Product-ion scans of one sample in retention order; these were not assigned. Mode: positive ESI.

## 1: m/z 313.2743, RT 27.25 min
strong (>30%): 100.073 156.911 201.124 236.959 236.996 242.947 246.091 250.959 251.126 255.166 256.218 261.076 266.154 270.915 272.705 278.691 278.904 282.147 284.889 285.961 290.891 294.915 296.302 296.920 299.886 303.163 309.721 311.273

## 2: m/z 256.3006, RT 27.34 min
strong (>30%): 198.912 256.298
medium (5-30%): 61.972 85.878 101.036 130.077 159.116 166.902 182.953 192.786 192.872 196.927 198.932 199.916 199.939 200.944 213.947 216.937 219.927 223.912 225.074 231.942 233.933 234.810 236.943 239.932 248.941 252.943

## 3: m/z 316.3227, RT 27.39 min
strong (>30%): 112.002 134.947 159.937 198.947 198.975 213.843 232.909 243.903 258.931 278.900 296.926 305.856 316.320
medium (5-30%): 146.008 210.916 254.154 264.089 278.927 281.687 294.065 296.312 298.297 309.956 314.284 314.315

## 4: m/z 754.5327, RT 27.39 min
strong (>30%): 184.072 185.074 237.220 348.940 404.285 437.173 475.362 512.212 549.495 551.505 565.292 583.251 603.766 625.321 639.754 664.016 671.564 672.698 674.747 680.711 697.865 698.485 746.334 750.566 751.351 751.520 752.802 754.542

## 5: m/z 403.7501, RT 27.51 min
strong (>30%): 199.975 207.007 264.267 293.178 303.187 304.078 305.898 309.172 324.894 329.184 335.852 335.914 341.227 346.396 347.070 361.891 365.790 370.326 384.744 385.289 385.749 385.790 386.255 390.853 394.764 396.269 399.355 403.746

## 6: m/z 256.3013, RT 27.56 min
strong (>30%): 158.925 170.983 180.180 213.924 216.926 223.796 225.970 233.924 235.937 236.054 236.937 236.960 256.303
medium (5-30%): 107.097 182.908 194.910 196.983 198.919 200.930 203.906 206.961 218.932 223.133 230.932 234.940 238.963 252.948 254.132

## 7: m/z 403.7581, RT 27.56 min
strong (>30%): 103.925 234.100 240.234 242.920 250.103 253.156 272.236 290.916 293.171 311.182 319.199 325.917 329.197 330.206 331.214 344.220 346.715 360.338 363.114 385.263 385.751 386.248 386.257 386.272 392.332 394.763 395.254 396.732

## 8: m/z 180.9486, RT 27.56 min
strong (>30%): 97.968 101.948 107.031 113.978 115.935 125.033 127.979 129.052 130.995 131.047 133.086 133.977 135.031 136.043 141.955 142.988 147.058 156.063 159.068 159.962 168.081 169.064 170.074 170.972 178.979
medium (5-30%): 70.039 168.047

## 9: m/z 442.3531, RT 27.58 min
strong (>30%): 179.170 193.156 221.050 250.978 257.104 264.988 273.090 291.859 295.953 296.881 302.157 341.021 341.668 341.874 346.222 353.127 355.939 357.900 358.363 371.766 376.871 384.873 388.847 390.739 394.849 394.877 398.755 427.515

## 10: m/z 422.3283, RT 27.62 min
strong (>30%): 59.056 105.069 119.089 129.056 136.061 138.061 184.012 211.072 264.092 286.877 290.888 301.901 310.098 332.929 339.224 354.912 363.220 365.862 369.397 371.107 371.759 372.280 380.761 384.074 384.869 408.169 422.329
medium (5-30%): 367.435

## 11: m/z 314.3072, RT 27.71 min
strong (>30%): 143.137 149.066 171.144 193.046 206.910 223.113 230.887 231.976 239.898 246.906 248.988 255.167 255.949 261.938 274.179 276.906 290.902 294.918 294.922 296.288 309.897
medium (5-30%): 106.085 217.056 232.934 245.144 258.903 289.916 308.994

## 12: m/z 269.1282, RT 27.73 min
strong (>30%): 91.060 134.945 169.072 182.088 182.934 183.939 194.091 203.134 206.938 207.089 210.982 220.943 225.104 233.085 234.943 239.084 239.932 253.092 254.114 263.156 269.128
medium (5-30%): 95.115 126.843 129.031 180.084 228.980 238.892 253.128

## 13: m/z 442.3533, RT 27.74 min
strong (>30%): 125.004 145.051 211.199 246.987 248.148 306.882 313.206 314.890 318.893 322.144 333.731 334.843 335.014 341.216 353.859 355.882 357.069 362.853 371.256 372.779 372.909 385.989 397.858 406.856 409.065 413.121 442.351
medium (5-30%): 96.087

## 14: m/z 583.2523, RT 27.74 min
strong (>30%): 156.016 283.107 298.133 343.131 351.142 373.224 398.850 416.202 449.246 479.176 502.136 507.793 511.195 546.255 561.204 563.959 573.238 583.249
medium (5-30%): 237.100 251.154 252.120 314.107 344.127 365.257 374.181 418.814 515.154 540.244

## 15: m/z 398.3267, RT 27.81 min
strong (>30%): 398.323
medium (5-30%): 80.876 95.082 124.061 144.107 162.939 227.137 250.251 258.046 269.174 295.878 311.196 313.207 320.113 321.212 328.914 331.215 334.913 336.874 339.242 355.234 372.050 372.395 373.962 376.373 380.330 396.214 396.772

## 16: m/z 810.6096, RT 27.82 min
strong (>30%): 184.076 810.607
medium (5-30%): 118.950 124.995 149.163 248.048 262.031 416.860 454.996 547.483 548.772 627.631 666.514 682.694 685.498 696.789 717.229 718.934 727.592 744.673 808.586
weak (<5%): 721.234

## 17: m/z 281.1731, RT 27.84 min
strong (>30%): 281.175
medium (5-30%): 121.889 152.033 156.979 162.990 169.960 171.063 174.086 198.942 200.110 203.880 203.931 209.078 211.968 223.056 226.867 226.924 232.139 243.146 252.900 258.890 259.924 260.864 260.922 265.251 268.900 269.912 275.121

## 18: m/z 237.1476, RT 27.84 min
strong (>30%): 119.022 125.947 145.015 170.936 189.009 193.975 194.954 200.941 206.904 207.875 212.945 214.975 215.057 216.936 218.926 221.076 234.956 237.145
medium (5-30%): 134.939 153.042 156.884 198.931 199.043 208.951 215.022 217.936 235.093 235.133

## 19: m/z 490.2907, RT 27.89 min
strong (>30%): 184.071 464.881
medium (5-30%): 111.095 121.010 185.076 186.086 214.084 277.209 299.029 304.185 313.836 318.304 326.103 327.872 350.875 368.883 378.815 405.161 410.824 411.889 419.217 421.174 428.057 428.687 430.835 456.753 488.579 490.296

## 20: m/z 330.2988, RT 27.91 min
strong (>30%): 196.013 280.107 283.137 296.930 310.709 311.109 320.109 321.113
medium (5-30%): 123.113 130.050 138.124 142.906 158.895 189.132 189.162 248.919 259.940 263.905 271.285 299.893 300.744 306.743 309.102 310.232 311.249 312.297 326.912 330.299

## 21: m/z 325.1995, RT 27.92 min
strong (>30%): 180.049 265.905 267.932 299.900 310.922 325.199
medium (5-30%): 123.159 131.084 156.013 186.008 187.824 207.084 215.139 227.884 245.879 246.862 262.930 263.918 266.940 267.994 271.063 274.099 277.895 281.910 290.888 294.099 312.129 323.222

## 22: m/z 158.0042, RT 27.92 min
strong (>30%): 97.960 107.961 115.961 116.974 124.975 133.977 145.008 147.084
medium (5-30%): 88.955 100.988 106.990 108.000 115.044 116.094 117.955 119.963 130.986 132.973 134.978 135.001 139.114 142.989 152.968

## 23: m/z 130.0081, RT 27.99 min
strong (>30%): 46.160 116.934

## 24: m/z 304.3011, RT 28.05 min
strong (>30%): 113.972 147.973 173.032 212.243 213.229 222.886 222.931 245.944 256.133 258.909 276.915 297.865 304.300
medium (5-30%): 91.058 136.928 140.914 149.963 154.939 192.891 229.881 240.980 242.898 245.876 246.113 254.877 257.896 263.827 263.914

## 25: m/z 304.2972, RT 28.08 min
strong (>30%): 96.953 118.922 129.065 136.936 143.078 154.946 157.969 172.960 190.957 192.897 200.161 203.140 225.937 246.990 252.107 261.109 267.913 268.291 268.903 272.886 278.911 278.937 279.954 304.301
medium (5-30%): 201.141 230.938 281.917 302.133

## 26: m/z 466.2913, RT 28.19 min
strong (>30%): 104.103 149.129 184.071 243.111 260.918 314.844 319.078 329.880 336.858 350.865 353.234 353.896 360.363 364.167 384.466 387.150 404.908 409.788 409.828 412.171 414.349 419.176 421.831 429.094 447.250 450.076 463.716 466.293

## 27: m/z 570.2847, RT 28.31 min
strong (>30%): 51.036 95.106 103.081 105.067 129.077 159.117 173.016 173.101 194.197 199.105 215.778 225.155 303.115 311.067 323.280 363.069 380.893 385.283 386.280 387.366 472.661 493.450 497.744 500.223 519.574 521.185 525.656 568.328

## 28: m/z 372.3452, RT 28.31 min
strong (>30%): 48.041 252.907 292.060 296.875 324.909 325.027 325.906 346.900 348.918 372.345
medium (5-30%): 129.088 129.104 134.946 143.042 193.190 198.992 263.127 285.182 304.880 311.179 318.869 331.233 332.273 334.895 354.886 355.882 361.922 364.043

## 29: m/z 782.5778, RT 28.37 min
strong (>30%): 184.071
medium (5-30%): 115.080 125.000 148.150 149.012 239.183 346.429 363.276 443.067 471.260 478.336 503.183 515.334 575.520 594.386 605.218 613.788 639.179 644.535 649.501 688.822 705.649 718.890 721.462 733.917 756.492 780.070 780.538

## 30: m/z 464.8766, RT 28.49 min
strong (>30%): 104.107 126.025 130.050 145.057 158.805 179.053 223.091 280.978 294.870 311.193 324.677 347.103 359.116 393.326 393.700 398.687 401.806 402.360 410.708 411.817 419.780 428.651 430.910 443.717 453.725 462.210 463.223 463.300

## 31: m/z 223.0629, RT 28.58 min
strong (>30%): 99.978 116.937 137.035 151.017 156.977 160.993 179.066 181.142 182.959 183.961 184.969 187.933 188.973 190.996 192.990 196.978 198.954 200.947 203.823 203.917 207.031 207.147 208.032 209.020 211.009 211.063 220.043 223.063

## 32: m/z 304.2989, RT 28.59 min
strong (>30%): 105.067 120.091 136.928 172.957 187.149 192.957 227.887 237.872 248.931 252.097 263.900 266.291 270.081 274.900 275.005 275.857 282.117 283.127 284.105 289.909 293.233 296.912 304.297
medium (5-30%): 135.121 190.998 212.232 260.913 269.924

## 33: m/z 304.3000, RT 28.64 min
strong (>30%): 91.064 252.105 253.087 269.925 272.095 274.907 287.018 299.911 304.299
medium (5-30%): 106.055 109.100 177.021 195.955 206.044 212.245 213.056 220.947 227.878 229.189 234.149 252.717 254.909 263.069 277.912 282.920 282.943 283.921 297.138

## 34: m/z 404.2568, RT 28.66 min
strong (>30%): 184.064 241.268 257.178 257.714 293.174 293.217 311.190 311.221 313.206 314.231 315.812 331.215 332.085 332.882 342.257 343.189 360.935 362.679 372.292 374.190 384.725 385.760 386.264 390.810 394.763 395.261
medium (5-30%): 104.112 232.006

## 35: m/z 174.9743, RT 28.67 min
strong (>30%): 115.970 116.927 116.993 122.921 126.005 132.001 132.071 132.992 133.979 134.943 137.002 138.948 138.981 142.979 142.997 145.063 148.022 151.044 154.982 156.961 157.959 157.997 158.972 160.098 162.990 167.079 170.959 174.977

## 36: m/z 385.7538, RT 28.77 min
strong (>30%): 109.075 119.954 125.000 145.097 181.027 184.076 212.933 250.934 261.883 264.862 278.877 293.176 295.184 299.872 304.175 311.192 311.224 313.201 314.213 318.893 329.172 330.209 331.225 338.891 346.947 352.973 360.858 363.356

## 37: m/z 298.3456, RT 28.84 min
strong (>30%): 298.346
medium (5-30%): 74.997 91.977 118.920 158.182 186.224 187.225 194.913 201.015 209.081 213.980 214.914 215.142 230.932 234.189 239.000 239.188 249.902 252.920 258.922 270.916 273.949 274.953 276.892 276.945 283.241 296.228
weak (<5%): 181.947

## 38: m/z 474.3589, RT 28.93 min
strong (>30%): 225.160 474.355
medium (5-30%): 105.071 124.949 144.100 184.068 189.159 199.026 212.997 222.008 228.839 294.262 311.182 313.207 326.096 332.142 357.283 367.171 367.911 368.899 371.160 386.845 400.897 410.155 418.827 425.441 471.800 471.917

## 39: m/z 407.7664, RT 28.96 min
strong (>30%): 124.998 162.969 166.058 184.067 229.077 249.092 253.157 265.280 302.115 311.183 312.194 319.889 331.214 334.771 343.158 348.116 352.119 353.131 353.853 361.902 365.102 384.742 385.278 386.787 387.272 389.745 389.898 397.152

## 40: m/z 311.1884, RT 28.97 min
strong (>30%): 74.978 106.081 124.998 198.015 208.894 210.899 210.965 213.087 228.927 240.953 242.926 243.174 246.862 250.953 258.883 258.931 263.892 275.880 288.925 291.747 294.921 295.926 299.904 301.028 306.893 309.214
medium (5-30%): 126.027 309.136

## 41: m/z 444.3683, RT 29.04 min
strong (>30%): 246.259 444.365
medium (5-30%): 142.023 180.955 184.074 197.073 197.092 198.975 233.085 262.080 264.267 282.879 293.180 311.182 315.815 316.997 319.185 348.108 355.211 362.345 397.018 398.771 407.763 420.836 421.309 423.254 424.781 434.778

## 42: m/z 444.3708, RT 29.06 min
strong (>30%): 92.036 142.024 232.912 287.176 339.235 378.347 398.770 407.754 444.367
medium (5-30%): 145.063 163.015 190.049 215.994 265.130 270.006 308.082 327.217 336.858 346.177 347.659 358.886 370.375 382.827 387.757 391.950 402.172 424.178 427.334

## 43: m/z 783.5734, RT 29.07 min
strong (>30%): 109.110 184.071 780.561
medium (5-30%): 146.982 184.105 186.073 266.258 339.293 347.889 384.744 387.651 456.290 471.312 488.791 523.483 597.483 605.276 638.441 675.253 696.232 704.805 708.230 717.223 725.629 731.818 776.631 781.542 783.568

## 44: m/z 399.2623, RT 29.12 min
strong (>30%): 107.963 125.020 145.936 210.030 228.996 230.086 270.909 283.259 311.202 331.200 335.202 337.199 337.392 346.089 353.022 355.054 360.874 363.883 377.106 386.751 395.264 397.239 399.267
medium (5-30%): 163.966 184.077 221.014 226.230 325.073

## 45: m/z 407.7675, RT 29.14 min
strong (>30%): 98.980 125.000 163.014 164.024 187.064 191.986 206.895 282.886 293.174 311.194 312.192 315.084 315.187 329.144 329.218 331.211 337.208 338.072 351.940 358.860 369.974 374.208 385.292 385.744 386.235 394.759 394.794 395.272

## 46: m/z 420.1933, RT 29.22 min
strong (>30%): 98.972 172.076 180.958 214.113 223.133 229.839 238.225 242.046 297.889 311.182 331.139 344.149 345.140 345.157 346.149 346.199 347.225 353.396 358.231 359.161 360.171 365.166 372.245 402.173 403.168 403.191 418.257 418.306

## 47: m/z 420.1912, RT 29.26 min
strong (>30%): 214.102 245.109 320.398 343.137 345.148 360.167 397.715 409.874 420.190
medium (5-30%): 177.095 182.059 212.096 240.117 295.194 303.008 316.146 317.139 332.160 344.146 347.159 349.925 361.173 364.252 397.204 399.776 401.173 402.202 417.278

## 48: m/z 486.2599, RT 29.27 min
strong (>30%): 184.071 352.832 359.075 396.673 399.251 427.211 438.222 442.294 445.163 448.151 486.255
medium (5-30%): 109.115 146.981 221.071 252.973 285.231 313.279 334.913 371.295 396.748 413.748 422.234 431.221 439.192 461.714 463.725 482.879 483.732

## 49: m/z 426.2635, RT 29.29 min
strong (>30%): 86.872 104.107 151.093 193.986 230.252 247.006 262.908 285.238 287.244 293.162 309.903 322.373 348.802 356.172 362.913 364.905 365.049 367.870 369.347 371.239 375.102 385.662 385.810 394.897 406.772 408.249
medium (5-30%): 225.940 286.253

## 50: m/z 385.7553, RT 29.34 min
strong (>30%): 104.109 145.106 163.012 195.145 213.964 230.023 280.836 282.886 283.110 292.117 293.177 294.047 294.180 294.873 299.177 303.901 309.185 311.187 312.187 313.194 329.198 329.888 350.862 352.044 369.216 370.206 375.162 385.752

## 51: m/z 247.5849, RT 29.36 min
strong (>30%): 121.102 130.072 135.054 160.081 167.933 170.102 185.128 194.137 199.045 202.936 203.142 209.109 212.147 213.061 220.069 221.154 223.059 223.974 230.929 236.862 245.094
medium (5-30%): 194.901 199.773 222.009 222.053 223.823 224.055 237.998

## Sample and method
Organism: Mus musculus
Mass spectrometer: maXis
Material: brain
Title: Autism MIA mouse model 20140808
Repository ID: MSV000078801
